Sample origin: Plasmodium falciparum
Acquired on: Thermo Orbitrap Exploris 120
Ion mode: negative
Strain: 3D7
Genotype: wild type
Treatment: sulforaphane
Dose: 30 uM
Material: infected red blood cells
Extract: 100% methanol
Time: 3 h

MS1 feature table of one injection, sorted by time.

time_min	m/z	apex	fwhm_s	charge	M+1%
10.74	195.906	1.6e5	4	-	-
10.74	257.078	1.2e5	15	-	-
10.74	263.994	9.9e4	13	-	-
10.74	970.168	7.7e4	9	-	-
10.74	471.145	6.8e4	11	-	-
10.75	844.182	1.4e5	11	-	-
10.75	245.089	8.9e4	15	-	-
10.75	279.180	8.8e4	17	-	-
10.75	559.237	6.7e4	14	-	-
10.77	475.255	4.3e5	12	1	22
10.77	218.067	3.1e5	12	-	-
10.77	329.030	2.0e5	12	-	-
10.77	563.180	1.7e5	12	-	-
10.77	289.068	1.5e5	15	-	-
10.77	385.132	1.3e5	10	-	-
10.77	91.030	1.3e5	7	-	-
10.77	279.049	1.3e5	12	-	-
10.77	350.040	1.1e5	14	-	-
10.77	511.110	8.0e4	6	-	-
10.77	419.204	7.8e4	16	-	-
10.77	309.109	7.5e4	12	-	-
10.77	332.110	6.6e4	13	-	-
10.78	203.054	4.4e5	11	-	-
10.78	363.151	1.7e5	8	-	-
10.78	285.045	1.5e5	16	-	-
10.78	181.076	1.4e5	9	-	-
10.78	95.980	1.3e5	43	-	-
10.78	166.044	1.2e5	16	-	-
10.78	346.114	7.9e4	17	-	-
10.78	285.134	7.1e4	6	-	-
10.80	384.119	5.8e5	13	-	-
10.80	392.160	2.3e5	11	-	-
10.80	347.119	1.4e5	14	-	-
10.80	164.035	1.3e5	37	-	-
10.80	265.148	1.2e5	16	-	-
10.80	209.067	1.1e5	10	-	-
10.80	221.052	9.7e4	13	-	-
10.81	305.216	4.9e5	28	1	21
10.81	244.067	4.7e5	15	-	-
10.81	163.061	2.9e5	17	-	-
10.81	377.130	2.7e5	13	-	-
10.81	510.138	2.5e5	11	-	-
10.81	501.310	8.5e4	9	-	-
10.81	431.134	7.4e4	10	-	-
10.83	355.105	7.7e5	13	1	10
10.83	517.164	3.2e5	14	1	16
10.83	306.061	1.9e5	14	-	-
10.83	510.125	1.5e5	10	-	-
10.83	578.121	1.2e5	9	-	-
10.83	195.046	1.2e5	7	-	-
10.83	539.146	1.1e5	13	-	-
10.83	585.271	1.0e5	13	-	-
10.83	231.044	7.2e4	9	-	-
10.84	487.295	6.4e5	13	1	26
10.84	406.002	3.6e5	7	-	-
10.84	278.188	2.7e5	28	-	-
10.84	103.999	1.8e5	51	-	-
10.84	666.072	1.4e5	5	-	-
10.84	984.581	1.4e5	11	1	57
10.84	139.007	1.2e5	14	-	-
10.84	325.991	1.1e5	6	-	-
10.84	354.061	1.0e5	17	-	-
10.84	207.068	9.6e4	12	-	-
10.84	277.060	8.3e4	13	-	-
10.84	241.012	8.0e4	14	-	-
10.84	293.196	7.9e4	17	-	-
10.84	95.976	6.9e4	17	-	-
10.84	419.086	6.6e4	10	-	-
10.84	526.102	6.6e4	11	-	-
10.86	302.099	5.2e5	12	1	12
10.86	307.075	4.7e5	15	-	-
10.86	170.997	3.0e5	45	-	-
10.86	758.413	1.4e5	13	1	50
10.86	328.046	1.2e5	10	-	-
10.86	181.067	1.0e5	14	-	-
10.86	306.041	9.6e4	7	-	-
10.86	245.043	9.1e4	10	-	-
10.86	496.141	7.8e4	10	-	-
10.86	651.118	7.4e4	7	-	-
10.86	599.287	7.1e4	12	-	-
10.87	305.045	4.9e5	12	-	-
10.87	259.057	2.3e5	12	-	-
10.87	496.241	2.1e5	14	1	30
10.87	354.109	2.0e5	15	-	-
10.87	338.066	1.7e5	12	-	-
10.87	556.139	1.4e5	11	-	-
10.87	254.078	9.7e4	15	-	-
10.87	433.150	8.7e4	10	-	-
10.87	171.078	7.4e4	16	-	-
10.87	846.231	7.3e4	10	-	-
10.87	195.033	7.2e4	21	-	-
10.89	272.089	5.6e5	15	1	11
10.89	824.249	2.3e5	9	1	43
10.89	920.245	1.7e5	10	1	49
10.89	288.066	1.6e5	15	-	-
10.89	593.163	1.5e5	13	-	-
10.89	635.130	1.5e5	10	1	32
10.89	657.126	1.4e5	10	-	-
10.89	329.062	1.3e5	16	-	-
10.89	344.032	8.6e4	15	-	-
10.89	362.103	7.7e4	9	-	-
10.89	657.111	7.7e4	10	-	-
10.89	215.056	7.4e4	35	-	-
10.89	199.098	6.8e4	21	-	-
10.90	152.535	3.9e5	11	2	12
10.90	304.061	3.7e5	13	1	15
10.90	584.268	2.7e5	12	-	-
10.90	598.284	2.1e5	12	-	-
10.90	942.227	1.6e5	6	1	44
10.90	612.300	1.1e5	11	-	-
10.90	404.053	1.0e5	15	-	-
10.90	518.159	9.3e4	11	-	-
10.90	563.312	7.2e4	12	-	-
10.90	628.172	6.6e4	6	-	-
10.92	321.087	2.9e5	17	-	-
10.92	428.146	1.3e5	13	-	-
10.92	187.072	8.4e4	12	-	-
10.92	251.071	8.4e4	12	-	-
10.92	274.104	8.3e4	13	-	-
10.92	107.934	7.3e4	30	-	-
10.93	232.066	3.3e5	11	1	22
10.93	191.056	3.1e5	19	-	-
10.93	306.067	3.0e5	15	-	-
10.93	402.199	2.0e5	13	1	18
10.93	211.076	1.8e5	14	-	-
10.93	428.215	1.4e5	13	-	-
10.93	568.157	1.2e5	7	-	-
10.93	683.399	8.0e4	9	-	-
10.93	348.105	7.7e4	9	-	-
10.93	309.084	7.3e4	14	-	-
10.95	248.023	6.7e5	15	1	12
10.96	796.227	5.6e5	6	1	30
10.96	243.062	4.9e5	10	-	-
10.96	429.142	4.5e5	15	1	16
10.96	248.077	2.3e5	11	-	-
10.96	713.410	1.5e5	7	1	27
10.96	818.211	1.3e5	6	-	-
10.96	262.070	1.2e5	10	-	-
10.96	423.152	9.6e4	15	-	-
10.96	611.145	8.8e4	10	-	-
10.96	170.046	8.7e4	14	-	-
10.96	143.916	8.0e4	7	-	-
10.96	117.929	6.6e4	6	-	-
10.98	511.125	2.0e5	7	-	-
10.98	741.497	1.6e5	8	1	27
10.98	979.293	1.5e5	5	-	-
10.98	617.377	9.3e4	26	-	-
10.98	364.138	8.2e4	5	-	-
10.98	700.230	7.9e4	5	-	-
10.98	302.073	7.5e4	9	-	-
10.99	118.051	6.4e5	4	-	-
10.99	312.130	1.8e5	6	-	-
10.99	328.125	1.2e5	5	-	-
10.99	698.399	9.6e4	6	-	-
10.99	443.121	8.1e4	15	-	-
10.99	547.204	7.3e4	4	-	-
11.01	123.902	4.3e5	7	-	-
11.01	300.130	3.2e5	5	1	17
11.01	672.209	2.7e5	6	1	25
11.01	598.382	1.7e5	5	1	32
11.01	125.900	1.5e5	7	-	-
11.01	125.899	1.0e5	6	-	-
11.01	694.191	9.3e4	5	-	-
11.01	127.897	7.2e4	12	-	-
11.02	855.275	2.4e5	5	1	26
11.02	250.093	2.2e5	11	-	-
11.02	313.117	1.2e5	7	-	-
11.02	469.145	1.1e5	8	-	-
11.02	496.183	8.8e4	6	-	-
11.02	1038.341	8.2e4	5	-	-
11.02	301.117	7.3e4	8	-	-
11.04	130.051	8.0e5	11	-	-
11.04	369.121	1.5e5	8	-	-
11.04	449.107	1.3e5	6	-	-
11.04	246.055	1.1e5	7	-	-
11.04	314.136	9.7e4	12	-	-
11.04	349.120	9.2e4	11	-	-
11.04	461.113	8.0e4	6	-	-
11.04	576.213	7.4e4	5	-	-
11.05	427.125	5.4e5	13	1	17
11.05	310.114	1.4e5	5	-	-
11.07	313.128	4.5e5	8	-	-
11.07	298.114	3.6e5	5	-	-
11.07	731.257	3.0e5	7	1	23
11.07	728.255	1.7e5	7	-	-
11.07	914.324	1.0e5	6	-	-
11.08	365.125	2.2e5	9	-	-
11.08	136.863	2.2e5	5	-	-
11.08	496.194	1.8e5	7	-	-
11.08	679.262	1.6e5	7	-	-
11.08	445.091	7.4e4	7	-	-
11.08	545.188	7.0e4	5	-	-
11.12	130.062	5.9e5	13	-	-
11.12	122.985	3.3e5	13	-	-
11.12	225.065	3.1e5	8	-	-
11.12	95.962	1.8e5	13	-	-
11.12	242.080	1.6e5	11	-	-
11.12	613.226	1.1e5	15	-	-
11.12	228.064	1.1e5	11	-	-
11.12	306.050	1.0e5	16	-	-
11.12	489.279	8.2e4	9	-	-
11.12	96.967	7.3e4	14	-	-
11.12	167.035	6.7e4	12	-	-
11.13	584.168	6.5e5	7	1	16
11.13	248.097	4.2e5	15	-	-
11.13	196.811	3.8e5	4	-	-
11.13	587.231	3.5e5	4	-	-
11.13	153.869	1.8e5	5	-	-
11.13	589.228	1.5e5	5	-	-
11.13	294.051	1.4e5	10	-	-
11.13	950.301	1.0e5	6	-	-
11.13	229.083	7.4e4	17	-	-
11.15	767.234	2.4e5	7	1	32
11.15	620.144	1.7e5	7	-	-
11.15	581.165	1.6e5	7	-	-
11.15	715.238	1.6e5	6	-	-
11.15	764.231	1.4e5	8	-	-
11.16	487.329	3.0e5	21	-	-
11.16	532.171	2.7e5	10	1	20
11.16	152.012	1.2e5	15	-	-
11.16	398.099	9.5e4	10	-	-
11.16	803.211	8.4e4	5	-	-
11.18	167.837	8.1e5	12	-	-
11.18	367.105	7.6e5	13	1	14
11.18	401.101	7.1e5	10	1	13
11.18	134.865	6.7e5	38	-	-
11.18	110.985	5.9e5	13	-	-
11.18	430.160	3.4e5	13	-	-
11.18	171.831	3.4e5	13	-	-
11.18	487.324	3.0e5	12	-	-
11.18	200.056	1.9e5	19	-	-
11.18	622.141	1.2e5	7	-	-
11.18	914.287	9.6e4	7	-	-
11.18	568.148	8.5e4	6	-	-
11.18	138.860	7.7e4	7	-	-
11.19	134.866	3.3e5	39	-	-
11.19	366.109	1.7e5	14	-	-
11.19	695.244	1.7e5	16	-	-
11.19	384.104	1.3e5	11	-	-
11.19	679.225	1.2e5	7	-	-
11.19	437.079	1.0e5	8	-	-
11.19	439.076	9.6e4	6	-	-
11.19	90.028	9.3e4	6	-	-
11.19	93.020	8.8e4	10	-	-
11.19	194.046	7.8e4	11	-	-
11.22	548.155	5.7e5	9	1	18
11.22	136.863	3.2e5	12	-	-
11.22	731.221	3.1e5	11	1	33
11.22	219.039	3.0e5	11	1	21
11.22	195.056	1.4e5	13	-	-
11.22	842.298	1.3e5	8	-	-
11.22	489.279	1.2e5	10	-	-
11.22	512.178	8.9e4	9	-	-
11.24	326.109	3.9e5	12	-	-
11.24	321.130	3.2e5	13	-	-
11.24	382.102	3.1e5	23	-	-
11.24	205.072	2.1e5	26	-	-
11.24	169.046	1.9e5	9	-	-
11.24	274.141	1.4e5	15	-	-
11.24	399.095	1.2e5	7	-	-
11.24	291.049	1.0e5	8	-	-
11.24	878.275	1.0e5	7	-	-
11.24	570.137	9.7e4	10	-	-
11.24	168.029	8.0e4	11	-	-
11.24	643.248	7.5e4	12	-	-
11.24	112.052	7.4e4	24	-	-
11.24	216.051	7.1e4	5	-	-
11.25	198.808	4.5e5	4	-	-
11.25	132.900	4.4e5	5	-	-
11.25	146.051	2.0e5	13	-	-
11.25	146.038	1.5e5	10	-	-
11.25	197.802	1.5e5	11	-	-
11.25	283.030	1.1e5	11	-	-
11.25	146.056	1.1e5	8	-	-
11.25	387.071	1.0e5	10	-	-
11.25	196.065	1.0e5	24	-	-
11.25	225.061	8.8e4	14	-	-
11.25	248.046	7.6e4	10	-	-
11.25	299.025	7.5e4	10	-	-
11.25	496.158	6.8e4	4	-	-
11.27	386.238	8.0e5	29	1	12
11.27	435.227	4.6e5	30	-	-
11.27	659.231	3.8e5	7	1	21
11.27	386.130	2.6e5	15	-	-
11.27	598.382	2.2e5	6	1	33
11.27	203.056	1.8e5	25	-	-
11.27	609.088	1.7e5	12	-	-
11.27	365.088	1.5e5	11	-	-
11.27	476.165	1.3e5	8	-	-
11.27	129.039	1.2e5	16	-	-
11.27	247.059	1.0e5	19	-	-
11.27	487.269	7.9e4	15	-	-
11.28	315.081	5.5e5	9	1	14
11.28	487.287	2.9e5	15	-	-
11.28	293.099	2.1e5	8	-	-
11.28	272.054	2.0e5	10	-	-
11.28	175.061	1.1e5	34	-	-
11.28	202.072	1.1e5	15	-	-
11.28	713.433	9.8e4	5	-	-
11.28	419.177	7.2e4	9	-	-
11.30	203.067	5.8e5	12	-	-
11.30	300.120	3.7e5	10	-	-
11.30	272.089	3.0e5	12	-	-
11.30	824.551	1.4e5	10	-	-
11.30	308.099	1.2e5	16	-	-
11.30	648.383	1.0e5	16	-	-
11.30	498.147	1.0e5	7	-	-
11.30	327.181	9.4e4	29	-	-
11.30	498.135	8.6e4	8	-	-
11.30	249.098	7.6e4	16	-	-
11.30	427.273	6.6e4	8	-	-
11.31	185.057	6.3e5	12	-	-
11.31	173.045	4.0e5	34	-	-
11.31	245.043	2.7e5	11	-	-
11.31	273.038	2.4e5	13	-	-
11.31	147.043	2.2e5	9	-	-
11.31	616.198	1.3e5	14	-	-
11.31	305.118	1.0e5	15	-	-
11.31	684.192	9.0e4	6	-	-
11.31	221.067	7.8e4	11	-	-
11.31	424.238	7.1e4	10	-	-
11.33	417.163	5.7e5	11	-	-
11.33	146.050	4.3e5	13	-	-
11.33	146.049	3.8e5	14	-	-
11.33	487.100	2.9e5	14	-	-
11.33	501.126	2.3e5	8	-	-
11.33	433.132	1.7e5	14	-	-
11.33	221.082	1.6e5	46	-	-
11.33	319.007	1.5e5	20	-	-
11.33	229.108	1.3e5	25	-	-
11.33	323.054	1.2e5	21	-	-
11.33	817.220	9.6e4	9	-	-
11.33	331.046	7.3e4	7	-	-
11.33	375.116	6.8e4	5	-	-
11.34	265.083	7.6e5	12	1	15
11.34	634.154	1.4e5	7	-	-
11.34	558.065	9.8e4	10	-	-
11.34	481.136	9.1e4	7	-	-
11.34	168.030	8.9e4	5	-	-
11.34	192.991	8.9e4	7	-	-
11.34	212.005	6.9e4	11	-	-
11.34	757.553	6.8e4	5	-	-
11.34	203.992	6.7e4	9	-	-
11.36	597.387	6.5e5	30	-	-
11.36	354.072	3.7e5	11	-	-
11.36	171.832	2.8e5	14	-	-
11.36	129.019	2.8e5	19	-	-
11.36	136.863	2.5e5	7	-	-
11.36	146.041	2.3e5	9	-	-
11.36	215.024	2.2e5	11	-	-
11.36	375.081	1.4e5	8	-	-
11.36	419.107	1.3e5	10	-	-
11.36	468.128	1.3e5	10	-	-
11.36	85.029	1.1e5	15	-	-
11.36	517.100	8.6e4	7	-	-
11.36	689.113	7.8e4	10	-	-
11.36	503.301	7.2e4	36	-	-
11.37	331.150	4.5e5	25	-	-
11.37	174.041	4.4e5	13	-	-
11.37	305.216	3.9e5	28	1	27
11.37	204.004	3.9e5	13	-	-
11.37	273.073	3.6e5	16	-	-
11.37	351.070	3.4e5	14	-	-
11.37	290.044	3.3e5	9	-	-
11.37	478.090	2.9e5	10	-	-
11.37	79.498	2.4e5	27	-	-
11.37	242.151	2.2e5	17	-	-
11.37	210.932	1.8e5	18	-	-
11.37	437.224	1.6e5	26	-	-
11.37	248.054	1.6e5	29	-	-
11.37	367.065	1.6e5	11	-	-
11.37	557.248	1.4e5	13	-	-
11.37	440.082	1.4e5	10	-	-
11.37	206.002	1.3e5	15	-	-
11.37	201.017	1.3e5	9	-	-
11.37	309.171	1.1e5	28	-	-
11.37	231.087	1.1e5	15	-	-
11.37	661.395	9.9e4	20	-	-
11.37	188.068	8.8e4	12	-	-
11.39	248.984	7.5e5	11	-	-
11.39	172.010	7.5e5	11	-	-
11.39	248.023	7.1e5	16	1	13
11.39	194.906	5.1e5	5	-	-
11.39	340.041	4.1e5	8	-	-
11.39	193.065	3.7e5	14	-	-
11.39	79.387	3.1e5	25	-	-
11.39	650.139	2.9e5	19	-	-
11.39	288.084	2.4e5	13	-	-
11.39	276.057	2.3e5	15	-	-
11.39	452.135	2.1e5	14	-	-
11.39	449.198	2.1e5	10	-	-
11.39	939.642	2.0e5	11	-	-
11.39	171.011	1.9e5	10	-	-
11.39	221.155	1.8e5	28	-	-
11.39	171.002	1.6e5	8	-	-
11.39	411.091	1.6e5	11	-	-
11.39	506.047	1.5e5	8	-	-
11.39	849.511	1.4e5	14	-	-
11.39	328.169	1.4e5	25	-	-
11.39	659.114	1.4e5	6	-	-
